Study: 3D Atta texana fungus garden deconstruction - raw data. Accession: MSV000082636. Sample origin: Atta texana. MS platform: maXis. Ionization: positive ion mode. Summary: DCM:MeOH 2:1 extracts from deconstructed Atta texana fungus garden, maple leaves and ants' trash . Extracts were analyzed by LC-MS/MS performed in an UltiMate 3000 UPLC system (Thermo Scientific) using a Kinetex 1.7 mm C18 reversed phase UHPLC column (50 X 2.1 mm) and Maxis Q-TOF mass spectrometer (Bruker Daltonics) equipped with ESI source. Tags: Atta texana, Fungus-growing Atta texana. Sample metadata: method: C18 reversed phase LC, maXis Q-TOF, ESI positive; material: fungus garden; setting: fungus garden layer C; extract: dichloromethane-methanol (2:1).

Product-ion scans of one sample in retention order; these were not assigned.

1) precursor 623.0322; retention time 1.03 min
287.9472 / 40
289.9430 / 57
290.9282 / 41
291.9384 / 39
331.9525 / 125
351.9581 / 63
353.9542 / 53
373.9629 / 44
393.9695 / 202
395.9623 / 38
413.9752 / 118
415.9713 / 129
455.9873 / 199
457.9836 / 54
475.9934 / 253
477.9872 / 416
478.9843 / 41
540.0052 / 974
541.0088 / 94
558.0164 / 327
559.0226 / 40
623.0307 / 999

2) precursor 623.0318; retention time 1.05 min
287.9456 / 38
289.9418 / 57
290.9252 / 36
291.9377 / 35
331.9516 / 101
333.9500 / 40
351.9582 / 78
373.9614 / 35
393.9696 / 225
395.9653 / 38
413.9761 / 132
415.9718 / 142
455.9869 / 217
457.9841 / 70
475.9927 / 208
477.9889 / 345
478.9854 / 35
540.0053 / 999
541.0095 / 111
558.0159 / 324
559.0195 / 38
623.0311 / 956

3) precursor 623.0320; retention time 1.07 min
289.9413 / 47
290.9273 / 45
291.9384 / 36
331.9530 / 96
333.9479 / 36
351.9593 / 82
352.9475 / 39
353.9538 / 53
373.9629 / 36
393.9700 / 200
413.9778 / 124
415.9712 / 124
455.9868 / 176
457.9843 / 59
475.9926 / 212
477.9883 / 341
478.9854 / 42
540.0054 / 980
541.0089 / 111
558.0165 / 286
559.0229 / 44
623.0320 / 999

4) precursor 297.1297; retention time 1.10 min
105.0643 / 87
107.0719 / 58
114.0859 / 52
119.0796 / 78
120.0769 / 139
123.0942 / 53
136.0728 / 104
147.0606 / 60
154.0875 / 51
162.9665 / 50
166.0849 / 64
173.0293 / 51
206.0789 / 58
209.0654 / 53
220.0585 / 61
231.0619 / 62
246.0353 / 136
257.2513 / 89
263.0955 / 78
279.1204 / 69
295.0905 / 81
297.1318 / 999

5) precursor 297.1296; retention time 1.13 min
102.0527 / 64
103.0714 / 101
120.0774 / 102
133.0411 / 76
133.0668 / 88
134.1013 / 60
136.0749 / 164
157.0020 / 76
167.0683 / 119
190.0577 / 66
203.1035 / 111
207.0627 / 64
219.0237 / 84
220.0962 / 65
245.0482 / 83
249.0287 / 59
249.1214 / 95
273.0836 / 60
278.1657 / 96
279.1216 / 148
295.1156 / 122
297.1293 / 999

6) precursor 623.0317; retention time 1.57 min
287.9457 / 41
289.9407 / 83
290.9271 / 41
329.9570 / 43
331.9520 / 135
351.9589 / 106
353.9540 / 45
373.9634 / 41
393.9699 / 245
395.9682 / 48
413.9754 / 167
415.9731 / 139
455.9870 / 225
457.9825 / 54
475.9928 / 268
477.9894 / 395
478.9902 / 42
540.0057 / 999
541.0082 / 129
558.0162 / 344
559.0162 / 42
623.0322 / 911

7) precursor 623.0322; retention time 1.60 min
287.9465 / 40
289.9433 / 58
290.9263 / 42
331.9525 / 109
333.9490 / 51
351.9594 / 94
353.9542 / 50
373.9628 / 45
393.9699 / 227
395.9663 / 43
413.9765 / 139
415.9728 / 121
455.9867 / 215
457.9822 / 62
475.9935 / 238
477.9889 / 397
478.9874 / 48
540.0060 / 980
541.0079 / 123
558.0162 / 322
559.0205 / 41
623.0319 / 999

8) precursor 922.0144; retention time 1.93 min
186.1124 / 72
249.0497 / 55
255.1241 / 59
275.0851 / 79
279.1160 / 58
283.1203 / 79
299.1420 / 157
300.0803 / 107
305.0627 / 51
337.1147 / 48
347.1220 / 46
371.0994 / 67
378.0998 / 50
437.1762 / 61
460.1076 / 46
515.0878 / 58
560.1606 / 52
565.0881 / 46
616.0521 / 50
789.9832 / 65
790.0176 / 72
922.0136 / 999

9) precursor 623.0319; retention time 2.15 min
269.9351 / 43
287.9462 / 39
289.9416 / 72
290.9250 / 41
331.9526 / 119
351.9578 / 83
353.9540 / 39
373.9627 / 46
393.9696 / 210
395.9663 / 41
413.9756 / 146
415.9713 / 135
455.9862 / 196
457.9838 / 59
475.9922 / 245
477.9888 / 381
478.9854 / 43
540.0052 / 999
541.0076 / 123
558.0160 / 317
559.0199 / 48
623.0316 / 874

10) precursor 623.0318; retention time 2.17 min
269.9361 / 42
287.9452 / 40
289.9425 / 60
291.9373 / 38
331.9526 / 101
351.9584 / 97
353.9555 / 59
373.9614 / 40
393.9697 / 230
395.9645 / 47
413.9756 / 140
415.9713 / 125
455.9874 / 209
457.9822 / 57
475.9923 / 223
477.9880 / 409
478.9881 / 47
540.0051 / 999
541.0073 / 109
558.0160 / 319
559.0168 / 47
623.0316 / 949

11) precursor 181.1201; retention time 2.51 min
95.0827 / 69
97.0618 / 61
103.0522 / 282
105.0656 / 615
106.0748 / 109
108.0911 / 53
109.0667 / 63
109.0984 / 78
113.9635 / 69
118.9419 / 61
119.0842 / 324
120.0396 / 123
120.0874 / 91
121.0975 / 999
122.1029 / 221
123.0762 / 81
125.0947 / 53
133.0726 / 62
135.0409 / 99
135.0763 / 59
135.1150 / 95
181.1194 / 53

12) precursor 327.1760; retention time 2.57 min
107.0832 / 91
111.0777 / 68
121.0613 / 63
125.0591 / 46
136.0739 / 99
145.1007 / 40
147.0769 / 55
153.0531 / 48
173.0908 / 49
179.0691 / 48
181.0427 / 76
188.9841 / 40
191.1085 / 55
245.1510 / 48
247.0881 / 49
277.0357 / 44
285.2771 / 130
291.0469 / 40
307.1131 / 41
325.1264 / 166
325.1576 / 259
327.1760 / 999

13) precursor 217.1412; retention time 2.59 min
95.0490 / 25
97.0613 / 32
103.0572 / 22
105.0674 / 166
106.0691 / 29
107.0827 / 62
119.0807 / 34
121.0979 / 999
122.1028 / 101
123.0767 / 35
133.0733 / 22
133.0983 / 49
135.0823 / 25
135.1146 / 50
136.1162 / 23
173.0919 / 40
181.1224 / 32

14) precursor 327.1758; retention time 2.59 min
119.0478 / 51
135.0743 / 39
136.0742 / 244
137.0912 / 33
139.0397 / 35
145.0992 / 41
163.0756 / 43
167.1050 / 32
173.0973 / 37
175.0748 / 39
189.1194 / 49
191.0786 / 85
191.1028 / 48
192.0810 / 55
199.1078 / 50
225.1053 / 32
303.2854 / 33
307.1255 / 33
307.1454 / 39
325.1236 / 55
325.1587 / 312
327.1768 / 999

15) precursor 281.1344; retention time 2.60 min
95.0830 / 128
103.0533 / 152
108.0416 / 456
116.0543 / 131
119.0831 / 144
120.0762 / 196
122.0700 / 212
123.0765 / 266
124.0835 / 739
139.0734 / 170
147.0778 / 113
156.0061 / 229
159.0798 / 134
162.1246 / 162
186.0351 / 157
189.0846 / 121
201.0474 / 136
204.0410 / 455
205.0448 / 153
213.1071 / 132
279.1200 / 126
281.1357 / 999

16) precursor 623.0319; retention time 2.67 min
287.9466 / 56
289.9404 / 73
290.9261 / 44
331.9529 / 119
351.9602 / 103
353.9560 / 54
373.9651 / 42
393.9702 / 203
395.9651 / 47
411.9799 / 42
413.9762 / 127
415.9706 / 147
455.9863 / 218
457.9815 / 64
475.9931 / 241
477.9885 / 405
478.9885 / 43
540.0060 / 999
541.0095 / 117
558.0162 / 293
559.0178 / 44
623.0322 / 956

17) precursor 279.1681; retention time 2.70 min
103.0499 / 88
120.0780 / 999
121.0815 / 74
130.0670 / 71
147.0747 / 95
149.0191 / 61
167.1069 / 72
177.0860 / 60
179.0422 / 65
183.0977 / 83
187.1051 / 61
189.1203 / 59
191.0778 / 68
197.0773 / 58
201.0423 / 63
204.0401 / 120
207.0950 / 81
208.0851 / 62
221.0556 / 77
262.1426 / 82
262.1829 / 85
264.1936 / 62

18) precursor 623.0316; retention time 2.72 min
125.9887 / 52
289.9409 / 73
290.9257 / 49
291.9363 / 49
329.9557 / 43
331.9513 / 142
333.9468 / 43
351.9570 / 88
353.9520 / 50
393.9693 / 234
395.9642 / 41
413.9771 / 145
415.9698 / 128
455.9860 / 214
457.9819 / 61
475.9922 / 238
477.9889 / 390
540.0054 / 999
541.0084 / 119
558.0157 / 328
559.0216 / 44
623.0315 / 981

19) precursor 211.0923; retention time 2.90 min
98.0540 / 40
104.0615 / 35
107.0818 / 28
109.0761 / 29
121.1007 / 34
125.0706 / 57
125.0941 / 31
131.0817 / 50
136.0827 / 39
140.0477 / 76
142.0597 / 36
147.1143 / 41
151.0378 / 48
151.0727 / 32
152.0659 / 41
166.0865 / 33
167.0562 / 128
168.0597 / 33
185.0675 / 999
186.0701 / 146
194.0809 / 36
211.0907 / 98

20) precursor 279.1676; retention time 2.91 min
103.0490 / 58
120.0774 / 999
121.0815 / 115
123.0789 / 65
131.0842 / 77
148.0382 / 87
149.0245 / 52
163.0396 / 68
163.1075 / 54
166.0822 / 62
188.1102 / 66
192.0271 / 280
200.0333 / 117
204.0040 / 95
218.1174 / 66
219.0323 / 56
219.0578 / 52
219.0976 / 57
234.0744 / 70
262.1222 / 56
263.0138 / 402
266.0064 / 50

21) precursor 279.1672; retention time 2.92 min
103.0515 / 189
120.0783 / 999
121.0794 / 121
135.0788 / 65
135.1151 / 106
142.0712 / 71
147.0798 / 58
148.0758 / 79
149.0185 / 95
151.1103 / 71
163.0311 / 60
172.0755 / 94
177.0875 / 83
180.0275 / 102
192.0251 / 162
193.0320 / 81
204.0939 / 56
219.0617 / 79
245.1094 / 60
262.0719 / 80
262.1762 / 56
263.0192 / 249

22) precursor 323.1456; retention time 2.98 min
107.0795 / 612
109.0992 / 774
125.0939 / 567
133.0987 / 999
134.1023 / 504
135.1108 / 868
143.0862 / 747
149.0933 / 653
151.0745 / 594
165.0889 / 770
173.1309 / 783
187.1111 / 544
189.1268 / 567
215.0797 / 486
219.0303 / 522
221.1172 / 675
227.1411 / 517
262.1439 / 482
288.2360 / 585
305.1386 / 995
307.1412 / 720
321.1275 / 617

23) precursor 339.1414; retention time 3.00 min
97.0625 / 227
105.0667 / 213
121.0632 / 198
133.0984 / 192
135.0795 / 271
137.0633 / 301
145.0980 / 357
149.0916 / 262
153.0540 / 210
159.0770 / 197
205.1192 / 201
215.1027 / 198
219.1100 / 192
221.1117 / 197
247.1320 / 266
255.0931 / 203
320.1858 / 188
321.1296 / 356
322.1299 / 182
337.0978 / 185
337.1619 / 634
339.1385 / 999

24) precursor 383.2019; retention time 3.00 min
109.0617 / 121
116.0686 / 62
123.0725 / 53
147.1134 / 56
151.0437 / 58
165.0903 / 54
187.1129 / 51
207.0360 / 58
215.1056 / 69
215.1360 / 64
217.1243 / 65
225.1064 / 73
237.1060 / 66
265.1382 / 52
303.1499 / 61
321.1653 / 109
345.1708 / 50
364.1491 / 52
365.1494 / 70
365.1899 / 104
381.1857 / 936
383.2028 / 999

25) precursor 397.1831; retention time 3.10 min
98.0932 / 114
105.0669 / 123
135.0760 / 142
153.0877 / 123
161.0596 / 124
181.0843 / 166
189.0906 / 140
201.0940 / 108
211.0961 / 120
217.0893 / 125
235.0950 / 169
273.1114 / 120
295.1183 / 142
335.1494 / 223
353.1871 / 131
377.1614 / 136
379.1748 / 509
380.1700 / 165
381.1848 / 187
395.1683 / 606
395.2078 / 305
397.1801 / 999

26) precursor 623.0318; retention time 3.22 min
287.9454 / 45
289.9407 / 56
290.9275 / 37
329.9567 / 47
331.9531 / 122
351.9578 / 72
353.9555 / 47
373.9627 / 49
393.9685 / 261
395.9647 / 46
413.9761 / 142
415.9703 / 151
455.9861 / 181
457.9833 / 72
475.9922 / 222
477.9883 / 384
478.9863 / 45
540.0048 / 999
541.0065 / 112
558.0161 / 328
559.0166 / 44
623.0310 / 958

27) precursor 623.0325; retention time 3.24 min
269.9355 / 48
287.9455 / 52
289.9427 / 74
291.9365 / 44
331.9532 / 122
351.9592 / 92
352.9450 / 42
373.9640 / 50
393.9700 / 256
395.9661 / 61
413.9758 / 161
415.9712 / 143
455.9863 / 216
457.9819 / 69
475.9928 / 255
477.9883 / 379
478.9841 / 53
540.0054 / 999
541.0081 / 126
558.0173 / 363
559.0197 / 41
623.0317 / 894

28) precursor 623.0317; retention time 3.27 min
269.9363 / 40
289.9417 / 81
290.9255 / 47
291.9381 / 51
311.9462 / 43
331.9517 / 131
333.9494 / 40
351.9586 / 90
353.9541 / 58
373.9599 / 46
393.9689 / 275
413.9760 / 171
415.9714 / 154
455.9872 / 217
457.9833 / 70
475.9928 / 225
477.9880 / 379
540.0054 / 999
541.0076 / 127
558.0159 / 384
559.0182 / 41
623.0318 / 948

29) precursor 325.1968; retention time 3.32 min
121.0982 / 279
125.0942 / 210
126.1298 / 236
165.0875 / 251
171.0764 / 215
171.1168 / 215
175.1075 / 322
193.1177 / 236
201.1278 / 317
207.1506 / 207
211.0343 / 261
225.1565 / 266
231.1304 / 228
242.1840 / 250
260.1641 / 261
263.1516 / 246
279.1605 / 219
305.1342 / 337
307.1471 / 227
323.1384 / 317
323.1776 / 504
325.1967 / 999

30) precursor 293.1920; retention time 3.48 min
110.0584 / 43
131.0862 / 52
138.1239 / 43
149.0899 / 33
156.1357 / 70
159.0731 / 37
173.0934 / 33
177.1233 / 33
193.1193 / 34
194.0811 / 71
207.0882 / 38
212.0920 / 137
230.1030 / 951
231.1094 / 86
239.1040 / 59
248.1157 / 999
249.1186 / 112
253.1201 / 38
257.1138 / 232
258.1166 / 82
275.1276 / 60
283.1650 / 47

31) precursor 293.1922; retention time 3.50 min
121.0993 / 40
133.0648 / 43
135.1097 / 39
156.1367 / 53
163.1095 / 68
175.1085 / 52
175.1454 / 44
177.0864 / 49
194.0844 / 77
201.1635 / 34
207.0859 / 60
212.0930 / 110
213.0916 / 35
213.1285 / 36
230.1044 / 564
248.1156 / 999
249.1225 / 61
252.1147 / 35
257.1153 / 181
258.1198 / 60
275.1256 / 52
277.1806 / 54

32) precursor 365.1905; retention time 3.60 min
109.0948 / 103
111.0805 / 98
119.0834 / 95
135.0776 / 151
149.0935 / 100
149.1315 / 141
169.0960 / 136
173.1404 / 97
175.1084 / 111
183.1450 / 152
193.1186 / 190
201.1321 / 123
205.1940 / 96
211.1018 / 95
231.1706 / 95
237.1223 / 100
303.1562 / 211
345.2038 / 102
363.1335 / 162
363.1693 / 155
363.2048 / 94
365.1935 / 999

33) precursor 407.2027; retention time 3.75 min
111.0787 / 104
123.0834 / 90
131.0830 / 93
137.0586 / 82
137.0969 / 86
175.1074 / 90
183.1040 / 110
185.1288 / 85
192.1066 / 86
209.1272 / 104
215.1348 / 104
223.1461 / 83
227.1040 / 105
229.1256 / 103
265.1347 / 113
289.1460 / 92
351.2092 / 86
389.1977 / 86
391.2069 / 83
405.1468 / 93
405.1849 / 366
407.2002 / 999

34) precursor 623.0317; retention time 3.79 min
269.9349 / 42
287.9458 / 44
289.9417 / 73
290.9244 / 39
291.9370 / 47
329.9571 / 39
331.9524 / 125
351.9589 / 99
353.9537 / 53
393.9698 / 232
395.9675 / 44
413.9752 / 165
415.9718 / 137
455.9865 / 219
457.9824 / 62
475.9930 / 225
477.9875 / 397
478.9879 / 51
540.0051 / 999
541.0096 / 115
558.0164 / 331
623.0315 / 981

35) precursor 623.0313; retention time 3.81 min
269.9352 / 44
287.9450 / 47
289.9409 / 75
291.9363 / 41
311.9446 / 39
329.9567 / 40
331.9530 / 110
351.9595 / 92
353.9557 / 46
393.9691 / 224
395.9667 / 48
413.9762 / 145
415.9720 / 130
455.9851 / 198
457.9844 / 55
475.9924 / 244
477.9883 / 382
478.9857 / 47
540.0052 / 999
541.0074 / 118
558.0171 / 306
623.0316 / 920

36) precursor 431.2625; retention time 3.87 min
125.0913 / 116
133.0998 / 144
145.0966 / 114
147.1143 / 202
159.0867 / 131
159.1151 / 144
173.0931 / 176
173.1267 / 134
177.0874 / 163
183.1049 / 108
187.1080 / 113
191.0658 / 125
201.1230 / 110
213.1211 / 124
223.1461 / 123
231.0829 / 189
375.2131 / 131
395.2365 / 168
412.2591 / 151
413.2482 / 598
414.2564 / 120
431.2589 / 999

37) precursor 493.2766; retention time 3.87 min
107.0834 / 158
109.0991 / 199
119.0809 / 157
123.1101 / 172
135.0769 / 194
147.1122 / 209
149.0927 / 140
157.0988 / 247
159.1190 / 237
167.1036 / 191
179.1058 / 253
183.1149 / 144
187.1409 / 156
197.1325 / 145
205.1111 / 150
225.1258 / 155
307.1515 / 141
319.1697 / 156
374.2321 / 158
457.2505 / 157
491.2513 / 461
493.2728 / 999

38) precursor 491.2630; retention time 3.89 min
109.0607 / 173
109.0994 / 202
135.1142 / 167
147.0793 / 176
149.0936 / 162
149.1332 / 238
159.1134 / 161
171.1120 / 145
189.0864 / 194
204.1432 / 140
217.1208 / 188
219.1377 / 216
241.1200 / 153
247.1661 / 166
261.1356 / 149
307.1538 / 174
431.2361 / 377
473.2457 / 161
489.2433 / 303
489.2645 / 336
489.3542 / 182
491.2583 / 999

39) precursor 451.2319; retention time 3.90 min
109.0628 / 143
111.0783 / 103
121.0955 / 115
125.0565 / 116
145.0975 / 106
147.0768 / 108
149.0949 / 122
159.1114 / 139
163.1084 / 109
173.0906 / 116
177.0887 / 109
213.1257 / 154
213.1592 / 174
233.1534 / 101
307.1616 / 122
325.2446 / 121
389.2362 / 118
407.2389 / 113
433.2307 / 122
449.2120 / 190
449.2425 / 250
451.2278 / 999

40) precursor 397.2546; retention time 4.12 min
111.0460 / 92
129.0631 / 90
139.0713 / 90
145.0951 / 105
147.0416 / 95
171.1154 / 135
176.1192 / 129
195.0621 / 105
203.1044 / 138
207.1196 / 130
215.1436 / 133
219.1084 / 115
225.1250 / 115
266.1628 / 142
285.1854 / 93
333.2425 / 100
335.2564 / 999
336.2575 / 135
395.1690 / 132
395.2007 / 95
395.2428 / 558
397.2534 / 558

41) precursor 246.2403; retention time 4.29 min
102.0871 / 63
105.0693 / 77
106.0834 / 175
111.0832 / 66
119.0244 / 66
120.0779 / 86
142.1216 / 96
147.1099 / 60
148.0891 / 101
173.0990 / 90
175.0024 / 59
180.1717 / 63
193.1360 / 51
198.0544 / 67
202.2137 / 206
203.0073 / 55
213.0071 / 54
228.2271 / 413
229.2408 / 59
241.1528 / 64
246.2406 / 999

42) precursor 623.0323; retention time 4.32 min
269.9352 / 43
287.9455 / 46
289.9423 / 78
290.9243 / 42
311.9459 / 41
331.9518 / 108
351.9590 / 78
353.9544 / 52
393.9702 / 227
395.9637 / 40
413.9744 / 133
415.9712 / 146
455.9870 / 187
457.9827 / 76
475.9930 / 247
477.9890 / 378
478.9858 / 42
540.0056 / 999
541.0068 / 110
558.0156 / 339
559.0197 / 48
623.0312 / 965

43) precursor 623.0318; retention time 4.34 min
269.9358 / 50
289.9419 / 101
290.9258 / 52
291.9374 / 44
329.9567 / 45
331.9515 / 119
351.9587 / 89
353.9528 / 50
373.9607 / 51
393.9688 / 239
395.9654 / 56
413.9742 / 144
415.9698 / 142
455.9855 / 193
457.9823 / 59
475.9928 / 260
477.9884 / 420
478.9854 / 48
540.0045 / 999
541.0067 / 140
558.0156 / 317
623.0308 / 948

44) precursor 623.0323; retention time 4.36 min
289.9429 / 78
290.9261 / 48
309.9519 / 41
331.9531 / 116
333.9489 / 49
351.9579 / 84
353.9555 / 46
373.9630 / 41
393.9699 / 252
395.9674 / 53
413.9758 / 157
415.9719 / 153
455.9865 / 199
457.9821 / 85
475.9932 / 245
477.9887 / 432
478.9893 / 42
540.0053 / 999
541.0086 / 122
558.0165 / 336
559.0206 / 45
623.0318 / 936

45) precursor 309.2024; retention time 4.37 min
109.0981 / 46
137.1273 / 44
139.1102 / 37
143.0833 / 53
149.0263 / 38
151.0090 / 37
153.0885 / 36
159.1123 / 103
178.1189 / 41
181.0552 / 39
182.0919 / 37
190.1007 / 56
208.1241 / 36
229.0580 / 60
236.2057 / 40
239.1060 / 49
249.1130 / 47
251.0586 / 56
259.1434 / 39
307.0875 / 37
307.1227 / 38
309.2020 / 999

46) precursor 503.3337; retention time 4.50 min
109.0990 / 164
133.1010 / 166
145.0992 / 231
173.1291 / 234
175.1456 / 202
185.1295 / 190
187.1441 / 151
189.1622 / 315
193.1195 / 154
203.1423 / 212
205.1531 / 196
213.1228 / 185
215.1399 / 160
217.1552 / 162
231.1305 / 220
235.1681 / 166
421.3130 / 245
439.3177 / 185
457.3374 / 243
485.3271 / 156
501.3128 / 187
503.3345 / 999

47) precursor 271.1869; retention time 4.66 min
95.0824 / 59
107.0830 / 53
109.0994 / 54
111.0747 / 71
118.0588 / 52
139.1071 / 48
147.1155 / 161
175.0784 / 53
175.1434 / 50
179.9853 / 49
186.1019 / 51
194.1512 / 50
197.0541 / 49
210.0730 / 62
213.1111 / 60
269.1476 / 58
271.1866 / 999

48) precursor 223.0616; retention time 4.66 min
101.9464 / 172
105.0638 / 231
117.0697 / 225
118.9934 / 200
123.0328 / 175
152.0286 / 172
156.0279 / 175
169.0350 / 209
175.0073 / 169
179.0575 / 187
191.0019 / 662
196.0289 / 219
196.9680 / 184
197.0472 / 240
206.1371 / 184
207.0298 / 999
208.0285 / 225
209.0106 / 381
209.1247 / 181

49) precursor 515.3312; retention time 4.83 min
95.0464 / 124
121.0991 / 162
133.0990 / 146
135.1157 / 137
147.1183 / 116
149.0927 / 112
159.1134 / 113
172.1143 / 126
179.1059 / 106
181.1163 / 115
185.1333 / 154
187.1469 / 130
191.1420 / 157
215.1062 / 124
215.1397 / 102
459.3047 / 102
471.3014 / 115
495.3091 / 128
497.3012 / 116
513.2705 / 111
513.3209 / 326
515.3356 / 999

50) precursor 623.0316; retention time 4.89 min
269.9348 / 43
287.9462 / 50
289.9397 / 65
290.9267 / 43
291.9365 / 44
329.9555 / 48
331.9527 / 117
351.9584 / 107
353.9535 / 44
373.9631 / 45
393.9693 / 208
413.9747 / 158
415.9707 / 129
455.9853 / 185
457.9827 / 69
475.9926 / 212
477.9880 / 400
478.9888 / 43
540.0053 / 999
541.0088 / 108
558.0156 / 352
623.0313 / 958

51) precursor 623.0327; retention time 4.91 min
269.9367 / 42
287.9446 / 42
289.9420 / 78
290.9250 / 56
291.9365 / 47
329.9560 / 49
331.9528 / 116
351.9588 / 91
353.9535 / 49
373.9641 / 45
393.9696 / 235
413.9753 / 153
415.9712 / 127
455.9871 / 207
457.9835 / 61
475.9930 / 260
477.9890 / 422
478.9892 / 51
540.0055 / 999
541.0090 / 114
558.0158 / 359
623.0314 / 964

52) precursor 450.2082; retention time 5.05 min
98.9832 / 103
105.0680 / 382
107.0833 / 131
119.0836 / 132
121.0639 / 89
133.0994 / 131
145.0950 / 106
147.1134 / 91
159.1158 / 93
161.1277 / 252
169.0960 / 91
188.1411 / 999
189.1444 / 166
193.0436 / 91
206.1560 / 128
231.1342 / 124
233.1490 / 101
270.1433 / 264
330.1659 / 357
390.1860 / 882
391.1936 / 187
450.2111 / 689

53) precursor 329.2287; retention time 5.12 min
95.0403 / 29
98.9795 / 53
105.0691 / 54
133.1001 / 39
175.1092 / 40
195.1150 / 30
197.1331 / 36
200.0799 / 35
209.1298 / 103
229.1498 / 30
233.0660 / 31
240.1120 / 82
241.1163 / 36
253.1212 / 59
261.1464 / 53
263.1630 / 29
267.0876 / 34
276.1760 / 55
278.1825 / 29
295.1347 / 38
312.3070 / 32
329.2290 / 999

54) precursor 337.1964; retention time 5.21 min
121.0973 / 88
133.0969 / 88
134.9921 / 84
139.0377 / 64
143.0937 / 83
145.0997 / 76
157.0970 / 120
160.1163 / 67
173.1319 / 99
189.1284 / 66
201.1601 / 106
207.0625 / 55
238.0190 / 59
247.0752 / 54
304.1204 / 66
331.1987 / 54
335.2234 / 71
337.1932 / 999

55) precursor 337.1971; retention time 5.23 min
105.0677 / 58
109.0989 / 54
121.0993 / 88
134.1013 / 60
136.1075 / 54
143.0826 / 87
147.0456 / 50
155.0999 / 60
159.1133 / 63
164.0313 / 47
182.1057 / 67
184.0251 / 57
188.1519 / 49
199.1121 / 71
201.1624 / 53
222.1484 / 66
240.1068 / 57
247.1314 / 66
249.1487 / 51
259.0795 / 48
335.1774 / 107
337.1962 / 999

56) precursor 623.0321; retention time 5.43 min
240.1735 / 94
269.9352 / 45
287.9465 / 52
289.9413 / 66
290.9240 / 55
331.9510 / 118
351.9586 / 88
393.9691 / 222
395.9642 / 47
413.9759 / 142
415.9696 / 113
455.9860 / 206
457.9815 / 58
475.9937 / 232
477.9887 / 429
502.2403 / 62
540.0057 / 999
541.0094 / 121
558.0155 / 343
559.0215 / 55
562.2625 / 115
623.0319 / 858

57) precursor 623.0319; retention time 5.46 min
240.1721 / 57
269.9361 / 43
287.9463 / 48
289.9420 / 68
329.9554 / 52
331.9532 / 132
351.9594 / 103
353.9537 / 50
393.9692 / 239
395.9620 / 51
413.9766 / 131
415.9687 / 146
455.9852 / 200
457.9825 / 83
475.9926 / 245
477.9885 / 407
478.9880 / 44
540.0057 / 999
541.0092 / 138
558.0165 / 352
562.2621 / 57
623.0315 / 975

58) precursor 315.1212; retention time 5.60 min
105.0309 / 493
106.0345 / 52
149.0572 / 999
150.0608 / 113

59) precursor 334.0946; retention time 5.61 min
105.0306 / 189
106.0336 / 29
149.0565 / 999
150.0597 / 137

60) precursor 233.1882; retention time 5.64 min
101.0556 / 38
105.0566 / 52
105.0711 / 64
109.0983 / 46
117.0630 / 49
119.0826 / 106
132.0908 / 62
133.0970 / 65
134.1016 / 52
145.0610 / 63
147.1142 / 57
161.0980 / 115
171.1082 / 50
177.1292 / 71
187.1102 / 52
190.1303 / 47
201.1234 / 195
202.1265 / 72
203.1372 / 63
217.1560 / 980
218.1586 / 384
233.1880 / 999
